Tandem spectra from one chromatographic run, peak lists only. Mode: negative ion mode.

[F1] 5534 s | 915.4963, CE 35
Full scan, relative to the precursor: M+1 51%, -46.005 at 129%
Large [over 40%]: m/z 664.0595, 873.4089, 888.9379
Medium [10 to 40%]: m/z 631.4569, 870.2335, 883.4337, 448.1842, 897.1172, 415.9346, 885.4690, 799.5009, 811.7520

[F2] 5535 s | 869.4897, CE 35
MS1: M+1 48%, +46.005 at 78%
Large [over 40%]: m/z 593.2184, 399.2295, 677.1439, 592.4827, 659.0873, 398.1498, 610.0401, 611.0977, 379.3344, 813.6156, 277.2337, 591.1813, 278.3424, 676.0110
Medium [10 to 40%]: m/z 380.3413, 609.2424, 381.0627, 657.6682, 825.4191, 288.2559, 811.9940, 441.0410, 867.2314, 423.0435, 694.3241, 397.3394, 702.1313, 819.1721

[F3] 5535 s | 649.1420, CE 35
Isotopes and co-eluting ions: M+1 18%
Large [over 40%]: m/z 605.2089
Medium [10 to 40%]: m/z 631.4235, 630.3417, 629.2866
Small [up to 10%]: m/z 569.6378, 604.2337, 585.9504, 610.3132, 317.9758, 587.4280, 602.5657, 603.6324, 379.0307, 339.3170, 391.4575, 478.3159, 589.9993, 622.1976, 478.9630, 182.9606, 600.4182, 419.4390, 563.3688, 573.6237, 608.0883, 593.6372, 605.9634, 588.5153

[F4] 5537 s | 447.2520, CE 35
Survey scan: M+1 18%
Large [over 40%]: m/z 279.2618

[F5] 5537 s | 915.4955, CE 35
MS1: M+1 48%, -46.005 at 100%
Large [over 40%]: m/z 895.1549
Medium [10 to 40%]: m/z 424.1604, 681.4771, 871.1732, 551.7811, 830.6177, 827.5432, 279.2229, 859.7054

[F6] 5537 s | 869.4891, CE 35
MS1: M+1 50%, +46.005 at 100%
Large [over 40%]: m/z 593.2969, 592.2150, 380.0782, 379.0733, 611.3441, 610.2824, 397.4232
Medium [10 to 40%]: m/z 677.3436, 658.3019, 591.1558, 399.2859, 278.2842, 675.8210, 415.4396, 609.1149, 851.1861, 381.0391, 417.1710, 659.2586
Small [up to 10%]: m/z 853.7125, 398.2908, 305.2179, 803.0003, 293.0494, 491.5090, 643.2473, 827.5538, 657.3917

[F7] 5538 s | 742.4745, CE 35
Large [over 40%]: m/z 505.2923, 506.3351
Small [up to 10%]: m/z 277.2559, 724.6274, 280.2452, 696.4483, 281.2345, 414.9987

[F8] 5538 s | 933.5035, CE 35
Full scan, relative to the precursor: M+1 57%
Large [over 40%]: m/z 913.0465, 897.4948
Medium [10 to 40%]: m/z 307.2572, 663.8871, 603.5711, 717.3929, 566.5698, 887.2217, 624.9672

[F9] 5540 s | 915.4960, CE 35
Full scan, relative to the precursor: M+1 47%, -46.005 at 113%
Large [over 40%]: m/z 755.4581, 785.6586, 817.0790, 849.4996, 771.4918, 456.3271, 901.2658, 861.2410
Medium [10 to 40%]: m/z 333.3218, 863.1321, 457.3286, 409.6961, 675.6495, 789.1228, 881.6734, 657.3937, 872.9064

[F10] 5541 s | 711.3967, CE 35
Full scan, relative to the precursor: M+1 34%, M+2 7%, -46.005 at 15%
Large [over 40%]: m/z 665.3286, 279.2495
Medium [10 to 40%]: m/z 280.3342
Small [up to 10%]: m/z 664.7155, 448.3755, 433.2522, 249.1970, 415.4376, 447.3731, 474.5710, 691.0461

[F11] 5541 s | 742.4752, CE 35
Large [over 40%]: m/z 505.2580, 506.3605
Medium [10 to 40%]: m/z 277.2248
Small [up to 10%]: m/z 412.2449, 279.3225

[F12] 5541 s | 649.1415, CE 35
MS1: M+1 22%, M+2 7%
Large [over 40%]: m/z 605.1462
Medium [10 to 40%]: m/z 631.2661, 587.6927
Small [up to 10%]: m/z 612.4695, 517.6772, 607.4293, 485.4047, 573.4116, 409.0377, 631.8701, 613.1801, 239.2484, 605.7468, 529.6320, 547.3615, 410.9120, 593.2490, 621.0087, 595.3229, 562.5320, 590.2905, 229.2499, 589.2567, 415.3577, 413.2202, 319.3791, 565.3290, 508.5684

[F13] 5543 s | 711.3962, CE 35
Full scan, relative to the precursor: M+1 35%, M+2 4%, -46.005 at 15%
Large [over 40%]: m/z 665.2720
Medium [10 to 40%]: m/z 280.2697, 279.2571
Small [up to 10%]: m/z 281.2763, 415.2693, 433.2933, 448.3036, 692.6920, 667.2988

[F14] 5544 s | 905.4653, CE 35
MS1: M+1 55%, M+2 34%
Large [over 40%]: m/z 869.2485
Medium [10 to 40%]: m/z 591.2316, 657.0627, 397.1387, 379.1771
Small [up to 10%]: m/z 885.8746, 843.2125, 861.7078, 609.1143, 887.3586, 675.2520, 850.6213, 833.3945, 293.0755, 415.3217, 791.2891, 827.5562, 706.2139

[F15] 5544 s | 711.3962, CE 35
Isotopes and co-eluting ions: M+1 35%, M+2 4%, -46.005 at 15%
Large [over 40%]: m/z 666.2851
Medium [10 to 40%]: m/z 665.2704, 279.2347, 280.2788
Small [up to 10%]: m/z 281.3357, 433.3018, 249.2070, 693.1140, 647.4750, 415.3221, 461.2399, 434.2850, 459.4008, 694.2833, 650.3300, 697.3857

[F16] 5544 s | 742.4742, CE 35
Large [over 40%]: m/z 505.2525, 506.3013
Small [up to 10%]: m/z 277.3138, 278.2086, 412.2692

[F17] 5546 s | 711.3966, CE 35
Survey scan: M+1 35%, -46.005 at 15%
Large [over 40%]: m/z 665.1215
Medium [10 to 40%]: m/z 279.3341
Small [up to 10%]: m/z 433.2238, 249.2600, 280.3305, 415.2908, 692.5699, 693.2921

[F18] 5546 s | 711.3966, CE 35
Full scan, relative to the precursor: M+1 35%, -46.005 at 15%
Large [over 40%]: m/z 666.1417
Medium [10 to 40%]: m/z 665.0812
Small [up to 10%]: m/z 280.3013, 249.2107, 433.3084, 281.2308, 693.1741, 443.2888, 694.8286, 459.5087, 253.1738

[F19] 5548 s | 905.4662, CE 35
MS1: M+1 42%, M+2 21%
Large [over 40%]: m/z 869.0710
Medium [10 to 40%]: m/z 885.9891, 657.0892, 591.3010, 397.0562, 379.2821
Small [up to 10%]: m/z 675.1946, 625.3739, 543.9107, 259.2587, 759.2184, 780.8276, 415.3600, 869.8489, 372.2697, 499.3588, 550.4023, 773.3196

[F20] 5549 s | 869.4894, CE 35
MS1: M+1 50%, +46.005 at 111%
Large [over 40%]: m/z 591.2267, 397.2543, 379.1259, 657.0172
Medium [10 to 40%]: m/z 609.2466, 277.2694, 675.0783, 415.3158
Small [up to 10%]: m/z 287.2220, 305.1527, 301.0145, 825.0710, 443.6635, 361.2758, 565.2944

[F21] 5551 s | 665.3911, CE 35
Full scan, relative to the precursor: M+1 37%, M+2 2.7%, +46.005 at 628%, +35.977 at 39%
Large [over 40%]: m/z 197.1880, 249.1753, 433.2051, 415.2048
Medium [10 to 40%]: m/z 647.6642, 401.4490, 635.7565, 621.5454, 629.3669
Small [up to 10%]: m/z 601.3582, 620.2451, 485.1974, 503.5579, 622.4490, 497.8456, 590.2681, 543.2177, 550.9106, 607.0421, 484.1111, 207.0437, 619.4210, 655.6591, 253.1388, 627.2260, 385.2415, 521.3891, 581.0334

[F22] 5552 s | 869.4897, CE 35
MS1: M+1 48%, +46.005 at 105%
Large [over 40%]: m/z 591.1324, 397.1839, 379.2165, 609.2160, 675.1928
Medium [10 to 40%]: m/z 657.0416, 277.3434, 415.1973
Small [up to 10%]: m/z 565.2882, 287.2561, 822.6219, 852.7154, 775.9083, 305.3180, 805.2001

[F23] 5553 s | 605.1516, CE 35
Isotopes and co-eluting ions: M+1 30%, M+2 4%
Large [over 40%]: m/z 269.1556, 563.1725
Medium [10 to 40%]: m/z 473.2324, 545.1736
Small [up to 10%]: m/z 443.2039, 311.0689, 455.1338

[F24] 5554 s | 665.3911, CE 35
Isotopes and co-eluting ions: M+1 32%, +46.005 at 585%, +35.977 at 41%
Large [over 40%]: m/z 249.1842, 197.2086, 433.2540, 415.1731
Medium [10 to 40%]: m/z 647.3308, 485.2071, 603.6500, 253.1810, 606.2385, 621.6505, 353.1496
Small [up to 10%]: m/z 618.9837, 607.5906, 534.9457, 602.8029, 447.4666, 393.4082, 411.4691, 231.9840, 649.6329, 620.4001, 560.3134, 582.1954, 229.0675, 507.5997, 636.0359, 509.3648, 429.1971

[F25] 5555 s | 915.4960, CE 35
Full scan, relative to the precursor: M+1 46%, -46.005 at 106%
Large [over 40%]: m/z 868.7702, 897.0533, 848.9641, 829.9672
Medium [10 to 40%]: m/z 825.7221, 551.4904, 895.1913, 870.7869, 847.6043

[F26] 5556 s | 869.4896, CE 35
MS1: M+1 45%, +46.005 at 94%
Large [over 40%]: m/z 591.2337, 397.2785, 379.2608, 609.1336, 657.0961, 675.2370
Medium [10 to 40%]: m/z 277.3167, 415.1757
Small [up to 10%]: m/z 287.2413, 305.1633, 810.4084, 361.0918, 825.6600, 499.2837, 443.3559, 565.2225, 300.7869

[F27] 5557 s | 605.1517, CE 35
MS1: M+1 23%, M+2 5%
Large [over 40%]: m/z 269.0632, 563.2393
Medium [10 to 40%]: m/z 545.1942, 473.1541
Small [up to 10%]: m/z 311.1784, 443.2451, 587.2141, 561.3392

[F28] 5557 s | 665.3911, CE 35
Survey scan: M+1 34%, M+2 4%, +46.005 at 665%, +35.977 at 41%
Large [over 40%]: m/z 249.2204, 433.0666, 197.1017, 415.2187
Medium [10 to 40%]: m/z 621.4435, 636.2040, 647.3613, 607.6249, 618.9286
Small [up to 10%]: m/z 620.1750, 429.2892, 484.8708, 546.2828, 603.3950, 234.9749, 577.8509, 629.3264, 631.4734, 435.4143, 401.2819, 537.9084, 634.9680, 457.5528, 585.6626, 233.1756, 627.1940, 649.0212, 563.8565

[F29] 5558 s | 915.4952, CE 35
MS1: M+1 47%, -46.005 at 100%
Large [over 40%]: m/z 897.2870, 829.0060, 724.4649, 800.3348, 852.9163, 814.2396
Medium [10 to 40%]: m/z 887.7672, 771.4577, 861.0325, 871.0809

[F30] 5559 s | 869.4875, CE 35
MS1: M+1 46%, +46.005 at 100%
Large [over 40%]: m/z 592.2303, 397.1760, 379.2332, 398.1588, 676.0543, 658.1186, 610.2966, 609.2060, 277.2270, 591.2697
Medium [10 to 40%]: m/z 380.1832, 415.2242, 361.0957, 826.9116, 657.0057, 824.4423, 674.8909
Small [up to 10%]: m/z 452.2006, 716.0163, 834.0436, 259.1503, 293.3063, 826.1587, 300.8110, 558.7000, 443.9597, 310.2359, 805.0269

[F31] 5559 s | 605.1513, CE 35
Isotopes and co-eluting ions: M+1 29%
Large [over 40%]: m/z 269.1530, 563.2551
Medium [10 to 40%]: m/z 545.3347, 473.1050
Small [up to 10%]: m/z 443.2752, 311.1407, 587.2927, 455.0815

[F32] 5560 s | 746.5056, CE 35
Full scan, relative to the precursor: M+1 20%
Large [over 40%]: m/z 255.3032, 279.1903, 280.2693, 509.4329
Medium [10 to 40%]: m/z 489.4396, 256.2849, 681.9459, 510.2886, 508.2744, 415.4443
Small [up to 10%]: m/z 465.4597, 490.3096, 728.3299, 731.4145, 700.2628, 484.4144, 209.0678, 391.3294, 488.7849, 507.1673, 416.2953, 680.8305, 404.0071, 656.5971, 483.4500, 282.2755, 678.3505, 727.5106

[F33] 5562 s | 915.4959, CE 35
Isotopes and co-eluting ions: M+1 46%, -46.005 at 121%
Large [over 40%]: m/z 871.2555, 843.7391, 897.5771, 751.8279, 842.7267, 744.5071, 869.1760
Medium [10 to 40%]: m/z 473.2452, 681.5389, 853.4205, 861.4185, 849.2952, 628.3142, 847.6680, 667.7803, 394.1899, 854.9362

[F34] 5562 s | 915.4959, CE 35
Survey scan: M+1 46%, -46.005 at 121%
Large [over 40%]: m/z 415.9137, 870.4958, 874.6268, 902.5201
Medium [10 to 40%]: m/z 679.0563, 842.5482, 897.8781, 871.7130, 684.4958, 575.4213

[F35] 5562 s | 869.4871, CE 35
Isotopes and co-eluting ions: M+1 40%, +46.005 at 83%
Large [over 40%]: m/z 397.2010, 592.3008, 379.2396, 591.3619
Medium [10 to 40%]: m/z 380.2293, 657.5699, 398.1167, 676.1912, 277.2372, 609.0649, 610.2819, 278.2977
Small [up to 10%]: m/z 824.3771, 852.3438, 503.2414, 409.3276, 415.1208, 566.0671, 658.5023, 589.2484, 443.3597, 675.0070, 851.1496, 254.1875, 562.6058, 834.2745, 724.7287, 763.2217

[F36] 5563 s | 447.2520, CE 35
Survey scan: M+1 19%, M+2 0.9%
Large [over 40%]: m/z 280.2722
Small [up to 10%]: m/z 431.3575

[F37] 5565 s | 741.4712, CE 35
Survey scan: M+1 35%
Large [over 40%]: m/z 505.3162
Medium [10 to 40%]: m/z 277.1659
Small [up to 10%]: m/z 695.3567, 280.2439, 413.3120

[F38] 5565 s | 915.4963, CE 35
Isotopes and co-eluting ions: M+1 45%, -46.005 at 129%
Large [over 40%]: m/z 870.3800, 693.3773, 888.9995, 820.9292, 852.6365
Medium [10 to 40%]: m/z 898.1729, 636.1998, 566.2987, 897.1470, 880.4346, 890.3624

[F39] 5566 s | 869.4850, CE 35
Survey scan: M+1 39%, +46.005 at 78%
Large [over 40%]: m/z 397.2451, 592.2027, 591.2986, 610.2150, 379.2486, 658.1703, 277.1398, 852.2032, 675.7868
Medium [10 to 40%]: m/z 278.3174, 398.0940, 676.5648, 834.3541, 380.0147
Small [up to 10%]: m/z 288.3083, 416.2123, 690.0065, 801.2351, 699.7740, 826.8271, 482.1891, 665.5269, 472.4211, 374.3919, 429.1724, 415.2693, 430.7086, 286.8430

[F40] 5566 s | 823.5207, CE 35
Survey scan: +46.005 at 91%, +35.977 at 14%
Large [over 40%]: m/z 545.3337, 763.5507, 587.4158, 277.2431, 309.2643, 253.1656
Medium [10 to 40%]: m/z 805.5547, 291.1700, 513.0807, 773.4999, 777.4800, 739.4061, 515.1497, 761.8259, 383.4319, 544.6299, 308.1644, 778.9964, 787.1508
Small [up to 10%]: m/z 791.4584, 562.8515, 455.0873, 789.6733, 771.7266, 779.6107, 301.0736, 235.1538, 793.6816

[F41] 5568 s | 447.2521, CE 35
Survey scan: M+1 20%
Large [over 40%]: m/z 279.2173

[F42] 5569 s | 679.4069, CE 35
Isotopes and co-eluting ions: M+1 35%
Large [over 40%]: m/z 211.2263, 249.2045, 429.2071, 447.2563, 635.1860
Medium [10 to 40%]: m/z 661.5700, 633.1653
Small [up to 10%]: m/z 253.1353, 605.5259, 643.4866, 637.2451, 660.8842, 192.9161, 473.3216, 555.8998, 279.2241, 347.4020, 543.5720, 475.4616, 612.3743, 619.5549, 583.3699, 549.4542, 452.9113, 479.4088, 415.2732, 611.4859, 669.3840

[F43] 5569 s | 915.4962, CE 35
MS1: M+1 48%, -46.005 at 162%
Large [over 40%]: m/z 831.8732, 898.7373, 791.3848, 778.0230
Medium [10 to 40%]: m/z 387.4594, 882.7476, 856.8798, 578.2749, 824.0063, 572.4960, 896.4423, 600.7693, 667.3334, 829.3506

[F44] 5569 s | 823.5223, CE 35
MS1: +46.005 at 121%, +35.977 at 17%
Large [over 40%]: m/z 277.2381
Medium [10 to 40%]: m/z 253.1975, 763.4230, 804.5122, 802.9018, 587.4295, 291.2714, 309.2272, 544.9229, 563.5463, 762.1613, 545.5241, 778.7501, 786.0038, 789.0264, 514.1035, 787.2914, 719.4125, 791.2289, 805.5416, 766.5120, 513.2556, 251.2909, 778.0131, 735.6559
Small [up to 10%]: m/z 806.4813, 675.1666, 310.9716

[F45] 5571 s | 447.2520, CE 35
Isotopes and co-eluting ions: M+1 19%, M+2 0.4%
Large [over 40%]: m/z 279.2691

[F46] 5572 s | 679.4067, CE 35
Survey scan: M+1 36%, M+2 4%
Large [over 40%]: m/z 211.1328, 249.2455, 447.1206, 429.2853
Medium [10 to 40%]: m/z 635.1246, 415.3693
Small [up to 10%]: m/z 661.2620, 253.0572, 484.7995, 531.1833, 605.1808, 621.7327, 634.2086, 443.1616, 423.0139, 642.9841, 599.5526, 661.9179, 485.4014, 633.2162, 577.3806, 283.0233, 393.1411

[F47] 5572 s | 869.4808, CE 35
Large [over 40%]: m/z 397.1667, 591.1927, 656.9855, 379.0540, 675.1394
Medium [10 to 40%]: m/z 609.2826, 277.2779, 415.4368, 765.1266, 851.5489, 849.1885, 278.1214
Small [up to 10%]: m/z 789.0322, 637.7719, 825.5096, 782.5032, 811.3616, 657.6551, 747.7989, 797.5842, 437.3929, 623.2921, 499.2814, 505.2931, 737.2653, 785.1467, 850.6515, 489.4152

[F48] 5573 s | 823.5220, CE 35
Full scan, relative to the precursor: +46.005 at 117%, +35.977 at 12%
Large [over 40%]: m/z 253.1032, 763.2175, 277.3278, 545.1805, 327.3211, 309.2383
Medium [10 to 40%]: m/z 779.1040, 787.7574, 587.5805, 563.0820, 291.1756, 804.8936, 761.0839, 475.8129, 661.0934, 513.2283, 673.6929, 735.2541, 691.8707, 735.8542, 773.5997, 407.1571, 609.5013
Small [up to 10%]: m/z 545.8138, 235.1123, 293.1891, 739.5174, 579.3804

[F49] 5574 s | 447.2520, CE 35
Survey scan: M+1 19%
Large [over 40%]: m/z 279.2126

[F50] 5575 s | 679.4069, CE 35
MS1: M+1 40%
Large [over 40%]: m/z 211.0781, 249.2229, 447.2545, 429.1398
Medium [10 to 40%]: m/z 635.0432, 661.4001
Small [up to 10%]: m/z 485.1174, 252.9751, 415.4733, 633.1040, 605.2931, 443.0674, 615.8632, 235.1670, 355.1619, 570.0718, 443.6787, 441.2031, 591.5573, 399.2302, 337.2435, 662.0833, 425.3310, 421.2899

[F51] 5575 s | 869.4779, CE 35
Large [over 40%]: m/z 591.2233, 397.1050, 609.2023, 415.2903, 379.1678
Medium [10 to 40%]: m/z 675.3032, 319.1744, 305.2712, 823.2398
Small [up to 10%]: m/z 848.8952, 623.3571, 657.1824, 443.4229, 696.9849, 489.5510, 518.1490, 421.7492, 735.1065, 737.1916, 711.4743, 432.2895, 552.5236, 538.2496, 836.7077, 837.3665, 265.1639, 850.9178, 597.8622

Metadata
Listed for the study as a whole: Petroselinum crispum, blank sample
Mass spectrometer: LTQ-FT (Thermo Fisher Scientific)
Sample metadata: organism: Petroselinum crispum; tissue: shoot; cultivar: Paramount
Project: LC-MS analysis of parsley
